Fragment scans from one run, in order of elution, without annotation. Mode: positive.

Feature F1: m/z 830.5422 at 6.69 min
518.3175 999
519.3190 253
459.2436 220
104.1060 208
460.2497 51
520.3177 41

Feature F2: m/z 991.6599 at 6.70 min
496.3351 999
497.3353 344
518.3209 177
991.6473 127
104.1061 124
184.0743 118
208.0561 99
599.4285 79
498.3225 72
496.1871 64
519.3079 59
499.3286 55
105.1087 55
427.3074 50
189.1167 49
498.3607 48
387.1309 45
313.2736 42
284.1740 39
293.2032 38
339.2918 38
375.2072 37
780.8730 37
340.2950 37
573.3254 37
119.0823 36
216.0777 35
410.2234 35

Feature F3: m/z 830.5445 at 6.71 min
518.3138 999
519.3210 298
104.1057 184
459.2409 144
460.2473 85
184.0777 43
368.3315 41
353.2598 38
253.1880 33
105.1101 33
110.0702 33
275.1969 33
391.2387 33
86.0865 32
796.4525 32
95.0836 32
769.3286 32
303.1092 31
483.2913 30

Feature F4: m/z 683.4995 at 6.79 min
683.5022 999
204.0805 103
139.1153 80
427.2744 73
107.0867 70
299.1888 70
375.2643 69
136.9174 66
214.1437 62
132.1017 61
151.0867 61
182.0906 61
681.3985 59
127.0897 58
135.1181 58
306.1690 58
550.5339 58
314.1844 53
163.0810 52
186.1477 50
460.3499 50
680.4373 50
153.1225 48
196.1276 48
681.4551 48
236.1238 48
281.1006 48
308.1884 48

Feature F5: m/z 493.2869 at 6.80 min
184.0707 999
104.1077 176
313.2745 101
287.0655 80
339.2823 69
491.2540 65
195.0031 60
155.0067 53
179.0637 51
177.0921 45
340.2882 45
203.1100 43
241.1243 43
261.2140 41
251.0255 40
478.3498 39
350.1480 37
161.1130 37
86.0969 36
149.0961 36
147.1147 35
154.9817 35
287.1250 34
197.1185 33
133.0929 33
193.1208 33
175.1460 32
210.0670 32

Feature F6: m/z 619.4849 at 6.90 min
321.2361 999
322.2399 207
540.0003 44
283.2414 39
317.2047 37
318.2046 34
319.2190 31

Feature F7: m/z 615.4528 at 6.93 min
317.2054 999
318.2087 262
321.2367 157
319.2175 47
301.2503 32
263.2333 31
277.2091 30

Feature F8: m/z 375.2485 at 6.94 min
151.0737 999
191.1042 226
177.0886 131
189.0882 99
95.0875 89
176.0806 84
152.0762 78
135.0779 78
175.1479 72
123.0790 68
205.1223 67
150.0678 57
163.1095 51
192.1086 49
145.0984 46
175.0688 46
201.1622 42
203.1025 39
163.0755 38
124.0840 37
149.0953 37
107.0832 36
175.1076 34
109.0996 31

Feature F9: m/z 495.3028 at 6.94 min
155.0082 999
98.9837 466
184.0738 214
173.0200 135
104.1057 61
229.0474 58
119.0872 50
156.0115 43
339.2845 35
107.0812 35
202.0536 34
121.0973 31
154.9719 31
109.0978 30

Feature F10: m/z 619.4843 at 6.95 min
321.2359 999
322.2404 291
540.0013 231
318.2050 164
317.2030 129
558.0069 99
455.9824 78
263.2339 61
475.9812 48
415.9729 46
351.9546 40
539.9483 39
161.1296 38
477.9833 35
393.9572 35
541.0010 34

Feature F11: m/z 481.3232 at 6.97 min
481.3268 999
310.1374 236
104.1053 169
317.2398 157
184.0714 150
356.1483 146
181.0249 130
187.0315 114
149.0972 85
125.0003 71
180.0698 66
240.0972 57
318.2455 57
229.0384 54
257.0811 54
234.1403 52
283.2396 51
128.0995 50
147.1151 50
355.1736 50
101.0598 50
102.0570 50
122.0552 50
132.0842 50
150.0960 50
310.1053 48
123.0484 47
164.1127 47

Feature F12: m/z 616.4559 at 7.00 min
317.2047 999
318.2101 235
321.2363 209
319.2157 58
322.2508 36
149.1269 33

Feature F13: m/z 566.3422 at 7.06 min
146.0581 999
174.0522 384
192.0625 373
165.0894 273
147.0613 108
357.2757 103
217.1875 66
135.1137 59
147.1165 58
149.1311 51
121.0983 41
188.0747 40
201.1658 38
205.1219 37
126.0234 33
221.1486 33

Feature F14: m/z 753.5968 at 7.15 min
359.2916 999
360.2929 259
341.2819 163
195.1358 145
323.2712 112
209.1505 107
149.1315 99
177.1613 93
249.1817 83
245.2250 74
135.1151 73
263.1996 66
163.1460 61
342.2808 57
181.1202 56
235.1666 51
189.1641 45
237.1792 43
319.2194 40
223.1651 38
277.2170 38
361.2961 38
191.1757 37
205.1966 36
205.1513 35
169.1211 34
123.1161 34
203.1722 32

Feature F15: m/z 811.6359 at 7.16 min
399.3210 999
400.3249 391
381.3067 127
215.1809 83
237.1806 73
414.3307 68
357.2748 65
359.2940 61
149.1333 57
243.2072 57
257.2211 55
203.1746 53
253.1985 52
123.0464 50
163.1469 48
133.0414 48
401.3326 47
515.3453 47
119.0831 46
204.2057 45
311.2189 44
121.1094 44
440.3052 44
150.0493 43
135.1093 42
263.1856 41
121.0965 41
329.2511 41

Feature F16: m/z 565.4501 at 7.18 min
359.2901 999
360.2925 236
341.2774 197
149.1307 142
163.1465 113
195.1370 99
323.2694 95
245.2207 90
223.1656 89
109.1007 81
249.1821 77
263.1927 66
342.2825 65
277.2129 57
219.1738 54
137.1312 53
135.1148 51
235.1633 51
209.1563 47
191.1772 45
167.1071 44
205.1935 42
361.3046 38
151.1081 37
324.2726 37
177.1630 36
169.1210 34
232.2131 34

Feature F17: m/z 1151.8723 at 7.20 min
399.2840 999
400.2861 317
775.5723 175
776.5779 100
401.2876 46

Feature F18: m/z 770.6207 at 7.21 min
357.2747 999
394.3262 377
358.2759 196
359.2864 188
429.3087 179
399.2786 167
355.2623 150
195.1387 100
181.1180 77
189.1403 74
395.3383 71
165.0867 69
374.2788 62
452.2787 55
217.1922 52
337.2625 52
249.1751 50
259.1994 50
235.1767 48
373.2750 47
123.1137 46
375.2741 45
127.1102 45
209.1440 42
399.1686 42
411.2394 42
131.0453 40
131.0827 40

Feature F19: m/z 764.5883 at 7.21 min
359.2904 999
399.2825 722
165.0904 390
371.2911 211
389.2672 201
400.2888 195
360.3058 162
385.2835 132
291.1933 100
465.2890 94
166.0957 89
381.2777 89
390.2722 84
394.3269 81
289.2106 79
433.2969 78
395.2682 70
210.1605 69
323.2649 68
237.1731 67
376.1983 67
400.2559 67
244.1295 67
223.1499 64
189.1656 63
149.1295 61
395.3279 61
247.1635 60

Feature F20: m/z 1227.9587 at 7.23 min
439.3533 999
457.3597 559
458.3719 281
367.2966 250
440.3636 222
475.3745 216
422.3493 103
457.3047 95
217.1527 88
421.3356 83
359.2852 79
476.3655 72
386.3077 66
368.2928 62
753.5869 60
387.3247 59
415.3560 56
130.0814 55
834.7200 49
399.2744 47
365.1592 44
284.1899 43
458.3230 43
397.3367 42
439.2772 41
299.1449 40
674.3716 38
929.4968 38

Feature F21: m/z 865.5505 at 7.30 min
466.3000 999
467.3070 539
244.1275 136
865.5602 128
468.3125 88
375.2453 65
422.2369 45
467.2560 38
205.1168 34
456.3423 33
423.2433 30

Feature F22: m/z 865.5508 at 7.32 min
466.2990 999
467.3044 409
244.1267 397
865.5592 120
468.3160 80
245.1292 77
375.2464 75
455.3337 70
437.2262 64
459.3558 61
422.2619 54
219.1218 53
481.2725 52
480.2986 48
147.1130 48
86.0918 46
138.0540 46
452.1852 45
361.2692 43
585.3735 43
389.2097 42
423.2366 42
167.1011 42
271.1972 40
419.3376 40
372.1810 39
228.1634 39
460.3512 39

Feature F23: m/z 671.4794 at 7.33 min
319.2212 999
375.2442 311
320.2276 118
95.0853 94
252.1917 80
279.2277 70
261.2093 69
274.1871 69
268.2228 60
357.2829 60
191.1604 57
347.2484 55
253.1956 54
346.2734 54
361.2661 51
669.4240 47
227.1288 46
249.1534 46
297.3166 46
123.0426 44
263.2407 44
235.2029 42
147.1151 41
196.1407 39
324.1100 38
101.0519 38
289.0274 38
377.2763 38

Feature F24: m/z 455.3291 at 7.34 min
455.3297 999
115.0364 148
133.1013 91
109.0969 72
363.2845 51
95.0866 42
283.2334 42
91.0526 41
184.1280 40
189.1121 38
123.0440 36
217.0920 35
406.3194 34

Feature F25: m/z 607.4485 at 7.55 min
607.4468 999
337.2324 602
165.0897 244
338.2292 122
337.1922 52
293.2072 42
294.2026 39
105.0734 37
217.1840 34
205.1546 32
113.1315 31
199.0111 31
583.2975 31
423.2007 30
205.1193 29
337.0950 28
341.0928 27
199.0763 26
199.1483 26
255.2097 26
222.1481 25
216.1813 24
167.0981 23
184.0812 23
295.1409 23
311.2493 23

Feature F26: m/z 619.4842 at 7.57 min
321.2364 999
322.2392 206
540.0028 64

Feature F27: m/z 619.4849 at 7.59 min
321.2365 999
322.2384 156
540.0007 54

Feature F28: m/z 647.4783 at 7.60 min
321.2358 999
349.2310 341
322.2371 134
645.4271 69
299.2605 48
321.1660 43
251.1748 37
177.0502 33
469.3667 33
129.0541 31
645.3761 31

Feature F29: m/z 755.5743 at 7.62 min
457.3236 999
458.3329 483
456.3139 219
321.2383 93
459.3355 82
299.2552 45
456.3610 38
457.2066 37
133.1024 37
554.4007 37
175.0381 36
434.3521 35
184.0393 35
327.1331 34
164.1488 33
296.1933 33
258.1071 33
259.1656 33
200.9317 32
141.0628 31
178.0883 31
183.1521 31
205.1320 31
283.1998 31

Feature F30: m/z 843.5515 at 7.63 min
244.1291 999
435.3539 173
245.1313 164
457.3242 155
147.0755 97
453.3659 97
391.2043 92
184.0716 80
227.1048 71
516.1431 70
175.0682 60
181.0930 60
247.1025 60
480.3036 58
120.0767 57
261.1584 57
175.0950 55
545.3167 55
732.4358 54
670.5008 53
295.0360 51
244.0852 50
309.1963 49
213.1552 48
436.3542 47

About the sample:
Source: Mus musculus
Instrument: maXis
Preparation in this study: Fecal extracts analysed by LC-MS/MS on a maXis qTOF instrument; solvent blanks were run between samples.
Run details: material: feces; treatment: antibiotics (ampicillin, vancomycin, neomycin, metronidazole) and bile acid gavage; time: before antibiotics; method: maXis qTOF, LC-MS/MS
Project: Antibiotic Mice Gavage Fecal Longitudinal Study
